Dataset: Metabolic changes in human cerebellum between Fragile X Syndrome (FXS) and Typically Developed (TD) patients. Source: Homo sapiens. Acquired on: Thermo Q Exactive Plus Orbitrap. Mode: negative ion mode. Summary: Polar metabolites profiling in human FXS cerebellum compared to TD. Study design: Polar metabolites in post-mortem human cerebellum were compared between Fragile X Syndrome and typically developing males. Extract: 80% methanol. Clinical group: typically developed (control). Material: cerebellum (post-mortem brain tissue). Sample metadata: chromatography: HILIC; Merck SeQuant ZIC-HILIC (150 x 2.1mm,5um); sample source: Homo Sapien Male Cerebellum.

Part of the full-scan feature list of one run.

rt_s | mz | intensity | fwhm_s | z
111 | 585.208 | 2.1e4 | 6 | 1
112 | 75.007 | 1.7e5 | 22 | -
112 | 838.559 | 5.2e4 | 12 | 1
112 | 892.620 | 4.1e4 | 15 | -
112 | 812.546 | 3.3e4 | 9 | -
112 | 878.605 | 3.1e4 | 9 | -
112 | 479.320 | 2.4e4 | 8 | 1
112 | 151.039 | 2.3e4 | 9 | -
112 | 421.227 | 2.3e4 | 12 | 1
112 | 294.831 | 2.0e4 | 9 | -
112 | 279.164 | 4.7e4 | 7 | 1
112 | 353.200 | 2.5e4 | 9 | 1
114 | 84.008 | 1.8e5 | 25 | -
114 | 130.040 | 1.7e5 | 10 | -
114 | 786.531 | 1.7e5 | 12 | 1
114 | 163.062 | 1.7e5 | 10 | -
114 | 82.040 | 1.7e5 | 10 | -
114 | 171.067 | 1.7e5 | 10 | -
114 | 216.853 | 1.7e5 | 15 | -
114 | 122.035 | 1.6e5 | 10 | -
114 | 105.045 | 1.6e5 | 10 | -
114 | 147.067 | 1.5e5 | 10 | -
114 | 138.066 | 1.4e5 | 9 | -
114 | 107.024 | 1.4e5 | 6 | -
114 | 175.062 | 1.3e5 | 10 | -
114 | 760.515 | 1.3e5 | 12 | 1
114 | 111.055 | 1.2e5 | 10 | -
114 | 198.078 | 1.2e5 | 6 | -
114 | 177.077 | 1.1e5 | 6 | -
114 | 95.024 | 1.0e5 | 10 | -
114 | 81.044 | 1.0e5 | 18 | -
114 | 857.520 | 9.3e4 | 10 | 1
114 | 173.082 | 9.3e4 | 10 | -
114 | 93.008 | 8.6e4 | 4 | -
114 | 149.046 | 8.3e4 | 9 | -
114 | 108.019 | 7.8e4 | 10 | -
114 | 144.056 | 7.7e4 | 9 | -
114 | 416.761 | 7.5e4 | 7 | 2
114 | 173.046 | 7.5e4 | 4 | -
114 | 97.039 | 7.2e4 | 9 | -
114 | 202.073 | 7.1e4 | 4 | -
114 | 116.024 | 6.8e4 | 7 | -
114 | 392.761 | 6.7e4 | 9 | 2
114 | 187.062 | 6.7e4 | 10 | -
114 | 161.046 | 6.6e4 | 10 | -
114 | 216.089 | 6.0e4 | 4 | -
114 | 152.046 | 6.0e4 | 7 | -
114 | 184.062 | 5.6e4 | 7 | -
114 | 883.536 | 5.6e4 | 9 | 1
114 | 411.094 | 5.2e4 | 6 | 1
114 | 201.077 | 5.1e4 | 6 | -
114 | 200.093 | 4.9e4 | 4 | -
114 | 166.061 | 4.9e4 | 4 | -
114 | 160.051 | 4.8e4 | 7 | -
114 | 127.050 | 4.8e4 | 4 | -
114 | 150.030 | 4.7e4 | 7 | -
114 | 309.174 | 4.5e4 | 9 | 1
114 | 233.917 | 4.4e4 | 10 | -
114 | 115.050 | 4.0e4 | 12 | -
114 | 226.073 | 3.6e4 | 9 | -
114 | 425.110 | 3.6e4 | 10 | -
114 | 223.073 | 3.5e4 | 4 | -
114 | 94.029 | 3.0e4 | 35 | -
114 | 213.143 | 2.3e4 | 28 | -
114 | 311.150 | 2.2e4 | 15 | -
114 | 337.206 | 2.2e4 | 11 | -
114 | 393.769 | 1.3e5 | 10 | 2
114 | 283.138 | 2.8e4 | 11 | -
114 | 397.078 | 2.4e4 | 6 | -
115 | 91.021 | 1.8e5 | 9 | -
115 | 809.520 | 7.4e4 | 12 | 1
115 | 299.149 | 6.4e4 | 13 | 1
115 | 234.064 | 5.8e4 | 11 | 2
115 | 379.753 | 4.5e4 | 9 | -
115 | 907.639 | 4.3e4 | 12 | -
115 | 814.561 | 3.7e4 | 10 | -
115 | 217.854 | 3.4e4 | 15 | -
115 | 295.137 | 2.8e4 | 9 | -
115 | 863.566 | 2.5e4 | 10 | -
115 | 116.070 | 2.4e4 | 38 | -
115 | 337.133 | 2.2e4 | 6 | -
115 | 323.169 | 4.4e4 | 11 | -
115 | 255.246 | 2.1e4 | 12 | -
117 | 309.153 | 6.1e4 | 9 | 1
117 | 509.289 | 5.4e4 | 9 | -
117 | 303.233 | 4.9e4 | 7 | 1
117 | 269.131 | 3.9e4 | 6 | -
117 | 314.168 | 3.4e4 | 12 | -
117 | 394.772 | 3.3e4 | 6 | -
117 | 132.899 | 2.9e4 | 16 | -
117 | 321.211 | 2.6e4 | 11 | -
117 | 275.169 | 2.0e4 | 9 | -
117 | 230.104 | 3.2e4 | 9 | -
117 | 242.105 | 3.2e4 | 4 | -
118 | 99.019 | 1.8e5 | 12 | -
118 | 124.050 | 1.6e5 | 10 | -
118 | 121.051 | 1.5e5 | 10 | -
118 | 121.040 | 8.7e4 | 19 | -
118 | 111.019 | 8.0e4 | 12 | -
118 | 225.089 | 6.0e4 | 4 | -
118 | 228.088 | 5.0e4 | 4 | -
118 | 237.089 | 3.9e4 | 6 | -
118 | 151.050 | 3.6e4 | 16 | -
118 | 239.105 | 3.5e4 | 6 | -
118 | 72.008 | 3.2e4 | 38 | -
118 | 243.100 | 3.0e4 | 3 | -
118 | 100.003 | 2.9e4 | 12 | -
118 | 271.228 | 2.6e4 | 18 | -
118 | 255.100 | 2.6e4 | 10 | -
118 | 224.094 | 2.5e4 | 7 | -
118 | 232.084 | 2.5e4 | 8 | -
118 | 241.084 | 2.4e4 | 4 | -
118 | 251.105 | 2.3e4 | 6 | -
118 | 264.100 | 2.1e4 | 4 | -
118 | 255.088 | 2.1e4 | 7 | -
118 | 240.089 | 2.0e4 | 10 | -
118 | 481.258 | 2.0e4 | 7 | -
118 | 492.181 | 4.3e4 | 10 | -
118 | 555.273 | 4.1e4 | 9 | 1
118 | 225.186 | 3.1e4 | 10 | -
118 | 284.223 | 2.7e4 | 6 | -
119 | 437.241 | 9.2e4 | 9 | 1
119 | 252.074 | 5.7e4 | 7 | -
119 | 436.245 | 2.7e4 | 8 | -
119 | 255.222 | 2.2e4 | 16 | -
119 | 186.114 | 2.1e4 | 9 | -
120 | 483.273 | 2.8e4 | 9 | 1
120 | 249.078 | 2.2e4 | 6 | -
121 | 213.186 | 1.6e5 | 12 | 1
121 | 97.028 | 2.8e4 | 10 | -
121 | 313.079 | 2.4e4 | 18 | -
121 | 197.154 | 2.1e4 | 10 | -
121 | 293.178 | 1.3e5 | 18 | 1
122 | 269.140 | 7.1e4 | 8 | -
122 | 241.072 | 5.5e4 | 10 | 2
122 | 239.060 | 4.9e4 | 34 | -
122 | 241.181 | 4.3e4 | 12 | 1
122 | 200.173 | 3.6e4 | 21 | -
122 | 225.149 | 2.5e4 | 6 | -
122 | 207.139 | 2.4e4 | 29 | -
122 | 244.137 | 2.0e4 | 7 | -
123 | 335.223 | 3.4e4 | 9 | 1
123 | 249.150 | 2.9e4 | 7 | -
123 | 608.321 | 2.0e4 | 10 | 1
124 | 82.028 | 1.9e5 | 16 | -
124 | 86.023 | 1.1e5 | 16 | -
124 | 114.018 | 9.4e4 | 6 | -
124 | 100.039 | 5.2e4 | 7 | -
124 | 116.034 | 2.3e4 | 7 | -
124 | 294.651 | 2.1e4 | 6 | -
125 | 157.051 | 1.9e5 | 6 | -
125 | 131.035 | 1.7e5 | 6 | -
125 | 130.040 | 1.6e5 | 6 | -
125 | 186.078 | 1.5e5 | 6 | -
125 | 159.067 | 1.5e5 | 6 | -
125 | 118.040 | 1.4e5 | 4 | -
125 | 133.051 | 1.3e5 | 4 | -
125 | 124.050 | 1.3e5 | 6 | -
125 | 162.066 | 1.2e5 | 6 | -
125 | 110.035 | 1.2e5 | 6 | -
125 | 175.062 | 1.1e5 | 6 | -
125 | 198.078 | 9.9e4 | 6 | -
125 | 177.077 | 8.5e4 | 6 | -
125 | 189.077 | 8.1e4 | 4 | -
125 | 146.071 | 7.0e4 | 4 | -
125 | 144.056 | 7.0e4 | 6 | -
125 | 146.035 | 6.4e4 | 6 | -
125 | 187.062 | 6.2e4 | 4 | -
125 | 113.034 | 5.1e4 | 7 | -
125 | 135.055 | 4.2e4 | 4 | -
125 | 211.133 | 4.2e4 | 9 | -
125 | 228.089 | 4.0e4 | 3 | -
125 | 351.218 | 3.8e4 | 12 | -
125 | 164.082 | 3.6e4 | 4 | -
125 | 164.046 | 3.5e4 | 4 | -
125 | 140.071 | 3.3e4 | 60 | -
125 | 243.100 | 3.1e4 | 3 | -
125 | 112.039 | 3.0e4 | 38 | -
125 | 107.037 | 2.7e4 | 6 | -
126 | 256.101 | 3.3e4 | 6 | -
126 | 243.196 | 2.1e4 | 16 | -
127 | 570.282 | 2.9e4 | 10 | -
127 | 183.138 | 2.7e4 | 26 | -
127 | 223.028 | 2.5e4 | 20 | -
127 | 483.319 | 2.4e4 | 12 | -
127 | 93.016 | 2.3e4 | 6 | -
127 | 217.854 | 2.3e4 | 10 | -
127 | 158.892 | 2.2e4 | 34 | -
127 | 283.631 | 2.2e4 | 7 | -
127 | 261.646 | 2.1e4 | 11 | -
127 | 187.133 | 2.1e4 | 6 | -
128 | 236.078 | 1.5e5 | 7 | 1
128 | 253.145 | 1.1e5 | 8 | 1
128 | 188.111 | 4.8e4 | 7 | -
128 | 367.213 | 3.5e4 | 14 | 1
128 | 213.149 | 3.4e4 | 16 | -
128 | 159.918 | 3.0e4 | 16 | -
128 | 209.154 | 2.7e4 | 7 | -
128 | 546.284 | 2.4e4 | 9 | 1
128 | 544.268 | 2.3e4 | 12 | 1
128 | 227.129 | 2.2e4 | 15 | -
128 | 391.213 | 2.2e4 | 12 | -
128 | 127.039 | 2.1e4 | 9 | -
129 | 522.284 | 1.9e5 | 9 | 1
129 | 524.300 | 1.5e5 | 11 | 1
129 | 643.289 | 3.1e4 | 11 | 1
130 | 353.234 | 4.1e4 | 10 | 1
130 | 464.315 | 3.6e4 | 12 | 1
130 | 122.024 | 2.0e4 | 9 | -
130 | 481.314 | 2.1e4 | 12 | -
131 | 165.040 | 1.1e5 | 21 | -
131 | 131.035 | 1.1e5 | 6 | -
131 | 114.018 | 9.1e4 | 10 | -
131 | 149.096 | 7.7e4 | 10 | -
131 | 220.101 | 7.1e4 | 7 | 1
133 | 121.028 | 1.8e5 | 7 | -
133 | 480.310 | 7.9e4 | 11 | -
133 | 597.305 | 7.4e4 | 10 | 1
133 | 202.090 | 4.1e4 | 7 | -
133 | 436.284 | 3.6e4 | 9 | 1
133 | 478.294 | 2.8e4 | 11 | -
133 | 195.905 | 2.3e4 | 16 | -
133 | 582.342 | 3.7e4 | 10 | 1
133 | 221.081 | 3.5e4 | 6 | -
134 | 162.913 | 3.8e4 | 28 | -
134 | 173.117 | 3.4e4 | 50 | -
134 | 584.358 | 3.4e4 | 9 | 1
134 | 234.839 | 3.2e4 | 19 | -
134 | 496.269 | 2.1e4 | 12 | 1
136 | 136.051 | 1.9e5 | 9 | -
136 | 134.035 | 1.9e5 | 9 | -
136 | 148.051 | 1.9e5 | 9 | -
136 | 171.066 | 1.8e5 | 9 | -
136 | 157.051 | 1.7e5 | 6 | -
136 | 131.035 | 1.7e5 | 6 | -
136 | 186.078 | 1.7e5 | 6 | -
136 | 82.028 | 1.7e5 | 10 | -
136 | 163.062 | 1.6e5 | 9 | -
136 | 75.007 | 1.6e5 | 64 | -
136 | 123.055 | 1.6e5 | 9 | -
136 | 122.035 | 1.6e5 | 6 | -
136 | 159.067 | 1.6e5 | 6 | -
136 | 133.051 | 1.6e5 | 6 | -
136 | 130.040 | 1.5e5 | 9 | -
136 | 150.066 | 1.5e5 | 9 | -
136 | 124.050 | 1.4e5 | 6 | -
136 | 121.051 | 1.3e5 | 9 | -
136 | 107.024 | 1.2e5 | 6 | -
136 | 138.066 | 1.1e5 | 9 | -
136 | 147.067 | 1.1e5 | 6 | -
136 | 175.062 | 1.1e5 | 6 | -
136 | 110.035 | 1.0e5 | 9 | -
136 | 162.066 | 9.7e4 | 6 | -
136 | 118.040 | 9.5e4 | 7 | -
136 | 149.046 | 8.9e4 | 6 | -
136 | 177.077 | 8.9e4 | 6 | -
136 | 198.078 | 8.9e4 | 6 | -
136 | 173.082 | 8.8e4 | 10 | -
136 | 108.019 | 8.7e4 | 6 | -
136 | 111.055 | 8.6e4 | 10 | -
136 | 189.077 | 7.5e4 | 9 | -
136 | 125.034 | 7.4e4 | 9 | -
136 | 97.039 | 6.9e4 | 9 | -
136 | 152.046 | 6.6e4 | 6 | -
136 | 187.062 | 6.5e4 | 9 | -
136 | 93.008 | 6.2e4 | 6 | -
136 | 225.089 | 5.6e4 | 3 | -
136 | 184.062 | 5.5e4 | 6 | -
136 | 123.019 | 5.2e4 | 6 | -
136 | 166.061 | 4.7e4 | 7 | -
136 | 228.089 | 4.1e4 | 3 | -
136 | 213.089 | 3.9e4 | 6 | -
136 | 135.055 | 3.8e4 | 4 | -
136 | 690.905 | 3.7e4 | 13 | 2
136 | 115.050 | 3.6e4 | 10 | -
136 | 212.094 | 3.3e4 | 7 | -
136 | 116.034 | 2.9e4 | 7 | -
136 | 126.055 | 2.4e4 | 7 | -
136 | 255.100 | 2.4e4 | 6 | -
136 | 226.073 | 2.1e4 | 3 | -
136 | 139.006 | 2.1e4 | 32 | -
136 | 556.326 | 1.9e5 | 10 | 1
136 | 452.279 | 5.5e4 | 11 | 1
137 | 187.006 | 1.3e5 | 9 | -
137 | 245.895 | 4.7e4 | 12 | -
137 | 369.228 | 4.1e4 | 13 | 1
137 | 110.974 | 3.2e4 | 29 | -
137 | 161.893 | 2.5e4 | 22 | -
139 | 409.236 | 3.5e4 | 12 | -
139 | 218.969 | 2.7e4 | 12 | -
139 | 199.097 | 2.5e4 | 31 | -
139 | 172.105 | 2.0e4 | 23 | -
140 | 243.899 | 9.5e4 | 14 | -
140 | 244.897 | 3.3e4 | 13 | -
140 | 147.027 | 2.6e4 | 19 | -
140 | 366.134 | 2.1e4 | 7 | -
141 | 201.906 | 4.5e4 | 28 | -
141 | 303.138 | 3.5e4 | 6 | -
141 | 374.176 | 3.3e4 | 6 | -
141 | 138.909 | 3.2e4 | 22 | -
141 | 437.171 | 2.4e4 | 7 | -
141 | 82.953 | 2.3e4 | 13 | -
141 | 133.065 | 2.1e4 | 23 | -
143 | 148.051 | 1.8e5 | 7 | -
143 | 157.051 | 1.8e5 | 6 | -
143 | 120.056 | 1.8e5 | 9 | -
143 | 130.040 | 1.7e5 | 7 | -
143 | 105.045 | 1.6e5 | 9 | -
143 | 134.035 | 1.6e5 | 9 | -
143 | 118.040 | 1.5e5 | 4 | -
143 | 133.051 | 1.4e5 | 6 | -
143 | 136.050 | 1.4e5 | 9 | -
143 | 150.066 | 1.4e5 | 9 | -
143 | 159.067 | 1.3e5 | 7 | -
143 | 163.061 | 1.3e5 | 9 | -
143 | 186.078 | 1.3e5 | 7 | -
143 | 122.035 | 1.2e5 | 9 | -
143 | 107.024 | 1.1e5 | 9 | -
143 | 121.051 | 1.0e5 | 7 | -
143 | 124.050 | 9.8e4 | 9 | -
143 | 189.077 | 9.5e4 | 7 | -
143 | 175.062 | 9.3e4 | 6 | -
143 | 198.078 | 8.7e4 | 6 | -
143 | 162.066 | 8.7e4 | 7 | -
143 | 144.056 | 8.6e4 | 6 | -
143 | 146.071 | 6.7e4 | 7 | -
143 | 177.077 | 6.5e4 | 7 | -
143 | 213.089 | 6.2e4 | 6 | -
143 | 149.046 | 5.9e4 | 6 | -
143 | 125.034 | 5.8e4 | 7 | -
143 | 225.089 | 5.0e4 | 3 | -
143 | 216.089 | 4.8e4 | 6 | -
143 | 187.061 | 4.7e4 | 6 | -
143 | 201.077 | 4.4e4 | 7 | -
143 | 165.077 | 4.2e4 | 7 | -
143 | 152.045 | 4.2e4 | 6 | -
143 | 228.089 | 4.0e4 | 4 | -
143 | 159.102 | 3.9e4 | 19 | -
143 | 108.055 | 3.8e4 | 6 | -
143 | 96.055 | 3.7e4 | 7 | -
143 | 203.093 | 3.4e4 | 6 | -
143 | 214.073 | 3.3e4 | 6 | -
143 | 243.100 | 3.1e4 | 6 | -
143 | 113.034 | 3.0e4 | 9 | -
143 | 239.105 | 2.9e4 | 4 | -
143 | 229.084 | 2.9e4 | 3 | -
143 | 241.084 | 2.5e4 | 4 | -
143 | 151.050 | 2.5e4 | 6 | -
143 | 240.089 | 2.3e4 | 4 | -
143 | 277.156 | 2.1e4 | 9 | -
143 | 168.102 | 2.0e4 | 10 | -
143 | 251.105 | 2.0e4 | 4 | -
143 | 122.032 | 2.0e4 | 7 | -
143 | 95.979 | 2.0e4 | 13 | -
144 | 410.162 | 2.1e4 | 26 | -
146 | 121.028 | 1.9e5 | 9 | -
146 | 84.008 | 1.8e5 | 22 | -
146 | 131.035 | 6.2e4 | 4 | -
146 | 207.012 | 6.0e4 | 9 | -
146 | 145.086 | 4.2e4 | 7 | -
146 | 243.171 | 4.0e4 | 7 | -
146 | 448.307 | 3.1e4 | 9 | 1
146 | 97.028 | 3.0e4 | 21 | -
146 | 169.086 | 2.6e4 | 34 | -
146 | 100.003 | 2.3e4 | 6 | -
146 | 360.160 | 2.6e4 | 6 | -
146 | 423.156 | 2.2e4 | 7 | -
146 | 321.095 | 2.1e4 | 6 | -
149 | 228.160 | 7.0e4 | 5 | -
149 | 217.853 | 3.0e4 | 9 | -
149 | 220.178 | 2.9e4 | 8 | -
149 | 857.960 | 2.0e4 | 7 | -
149 | 132.899 | 2.0e4 | 6 | -
150 | 748.929 | 1.4e5 | 9 | 2
150 | 743.920 | 1.1e5 | 7 | 2
150 | 81.658 | 5.9e4 | 6 | -
150 | 733.906 | 5.6e4 | 7 | 2
150 | 385.052 | 5.1e4 | 6 | 1
150 | 775.953 | 5.1e4 | 6 | 2
150 | 720.898 | 4.6e4 | 7 | 2
150 | 81.714 | 4.5e4 | 7 | -
150 | 489.941 | 2.6e4 | 4 | -
150 | 439.125 | 2.3e4 | 18 | -
150 | 348.122 | 2.9e4 | 4 | -
152 | 916.473 | 1.7e5 | 7 | 2
152 | 229.155 | 1.4e5 | 6 | 1
152 | 196.010 | 1.2e5 | 7 | -
152 | 938.484 | 1.2e5 | 7 | 2
152 | 785.948 | 1.1e5 | 10 | 2
152 | 101.942 | 9.4e4 | 9 | -
152 | 218.082 | 8.7e4 | 4 | -
152 | 850.469 | 8.3e4 | 7 | 2
152 | 930.487 | 7.9e4 | 6 | 2
152 | 925.492 | 6.2e4 | 7 | -
152 | 611.318 | 5.0e4 | 6 | 3
152 | 238.128 | 4.1e4 | 11 | -
152 | 620.661 | 3.8e4 | 6 | -
152 | 275.105 | 3.8e4 | 6 | -
152 | 918.077 | 3.8e4 | 6 | -
152 | 845.459 | 3.6e4 | 6 | 2
